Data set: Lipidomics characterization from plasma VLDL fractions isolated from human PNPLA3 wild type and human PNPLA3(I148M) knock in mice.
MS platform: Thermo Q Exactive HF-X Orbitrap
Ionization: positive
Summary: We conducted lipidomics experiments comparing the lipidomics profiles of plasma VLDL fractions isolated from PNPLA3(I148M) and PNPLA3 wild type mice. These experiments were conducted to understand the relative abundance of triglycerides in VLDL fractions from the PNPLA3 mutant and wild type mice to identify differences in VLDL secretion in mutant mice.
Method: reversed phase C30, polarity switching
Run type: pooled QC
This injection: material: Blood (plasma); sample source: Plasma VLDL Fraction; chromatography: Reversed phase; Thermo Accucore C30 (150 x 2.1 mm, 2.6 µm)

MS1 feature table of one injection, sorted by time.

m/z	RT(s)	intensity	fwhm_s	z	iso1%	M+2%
607.5458	1228	2.8e5	22	-	-	-
628.4990	1228	2.6e5	17	-	-	-
1079.9424	1228	2.0e5	10	-	-	-
969.8836	1228	2.0e5	12	-	-	-
733.6631	1228	1.9e5	13	-	-	-
887.7894	1229	2.9e5	12	-	-	-
760.6898	1229	2.5e5	17	-	-	-
955.7737	1230	2.5e5	9	-	-	-
811.7572	1230	6.7e5	13	-	-	-
816.7173	1230	2.8e5	17	-	-	-
746.6753	1231	3.6e5	23	1	51	-
867.7409	1231	3.5e5	10	1	57	-
688.6021	1232	4.1e5	12	1	55	-
797.6870	1232	8.6e5	29	-	-	-
893.7569	1232	3.6e5	12	1	64	-
782.6945	1233	3.8e5	15	-	-	-
838.7762	1233	4.0e5	12	-	-	-
477.4782	1235	1.9e5	17	-	-	-
730.6826	1235	2.7e5	30	1	57	-
978.8438	1236	4.9e5	21	-	-	-
541.4496	1236	1.9e5	10	-	-	-
778.7211	1236	2.8e5	29	-	-	-
714.6522	1236	2.5e5	9	-	-	-
785.6813	1236	2.0e5	16	-	-	-
735.6661	1237	2.0e5	14	-	-	-
721.5814	1237	2.6e5	18	-	-	-
979.8495	1238	3.4e5	15	-	-	-
1267.1373	1238	2.3e5	19	-	-	-
920.9368	1238	2.0e5	16	-	-	-
858.7906	1239	2.6e5	13	-	-	-
371.3149	1239	2.1e5	25	-	-	-
720.5772	1241	5.4e5	14	-	-	-
704.2099	1242	2.1e5	8	-	-	-
884.7652	1242	3.2e5	11	-	-	-
922.9530	1242	1.9e5	12	-	-	-
877.8821	1242	4.6e5	11	-	-	-
283.2626	1242	1.9e5	6	-	-	-
719.5725	1243	9.5e5	15	-	-	-
941.8269	1243	5.9e5	11	-	-	-
746.6712	1243	2.9e5	16	-	-	-
